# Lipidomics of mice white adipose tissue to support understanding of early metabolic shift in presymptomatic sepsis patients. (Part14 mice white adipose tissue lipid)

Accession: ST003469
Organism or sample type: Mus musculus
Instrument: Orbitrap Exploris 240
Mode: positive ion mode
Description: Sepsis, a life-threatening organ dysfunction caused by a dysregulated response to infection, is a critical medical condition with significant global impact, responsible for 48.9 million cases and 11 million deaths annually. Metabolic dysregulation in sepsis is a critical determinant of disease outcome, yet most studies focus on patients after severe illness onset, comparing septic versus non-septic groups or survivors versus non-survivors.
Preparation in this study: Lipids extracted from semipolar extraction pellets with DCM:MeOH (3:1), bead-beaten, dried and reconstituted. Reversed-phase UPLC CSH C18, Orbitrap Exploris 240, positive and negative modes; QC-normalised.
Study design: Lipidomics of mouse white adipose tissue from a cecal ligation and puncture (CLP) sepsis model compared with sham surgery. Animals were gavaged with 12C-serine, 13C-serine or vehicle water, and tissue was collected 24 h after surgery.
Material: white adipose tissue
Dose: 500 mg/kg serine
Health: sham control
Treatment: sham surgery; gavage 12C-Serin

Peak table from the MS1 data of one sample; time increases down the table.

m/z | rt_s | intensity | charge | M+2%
810.754 | 966 | 2.0e5 | - | -
789.636 | 966 | 1.4e5 | - | -
487.393 | 966 | 1.4e5 | - | -
910.785 | 966 | 5.0e5 | 1 | -
344.228 | 966 | 1.7e5 | - | -
768.708 | 967 | 1.0e6 | - | -
520.333 | 967 | 1.6e5 | - | -
702.214 | 968 | 3.0e5 | - | -
570.458 | 968 | 2.9e5 | - | -
720.539 | 968 | 2.7e5 | - | -
242.121 | 968 | 2.7e5 | - | -
228.105 | 968 | 3.6e5 | - | -
1063.301 | 969 | 1.6e6 | 2 | -
218.196 | 971 | 1.0e6 | - | -
575.503 | 971 | 7.9e5 | - | -
227.448 | 971 | 7.1e5 | - | -
873.860 | 972 | 1.7e6 | - | -
912.798 | 972 | 8.7e5 | - | -
227.452 | 972 | 8.4e5 | - | -
962.703 | 972 | 7.9e5 | - | -
782.723 | 972 | 7.1e5 | - | -
224.693 | 972 | 6.9e5 | - | -
224.950 | 972 | 6.6e5 | - | -
939.811 | 972 | 1.2e6 | - | -
945.714 | 972 | 1.1e6 | - | -
224.699 | 972 | 1.0e6 | - | -
971.730 | 972 | 9.3e5 | - | -
952.833 | 974 | 1.6e6 | 1 | -
978.849 | 974 | 8.8e5 | 1 | -
808.739 | 974 | 8.2e5 | - | -
1425.393 | 974 | 6.2e5 | 1 | -
966.847 | 975 | 1.3e6 | 1 | -
927.743 | 975 | 5.1e5 | - | -
943.715 | 975 | 4.5e5 | - | -
965.836 | 975 | 3.6e5 | - | -
969.731 | 975 | 1.8e5 | - | -
945.730 | 976 | 1.2e6 | 1 | -
684.203 | 976 | 1.7e5 | - | -
784.731 | 976 | 1.6e5 | - | -
1100.312 | 976 | 1.1e6 | 2 | -
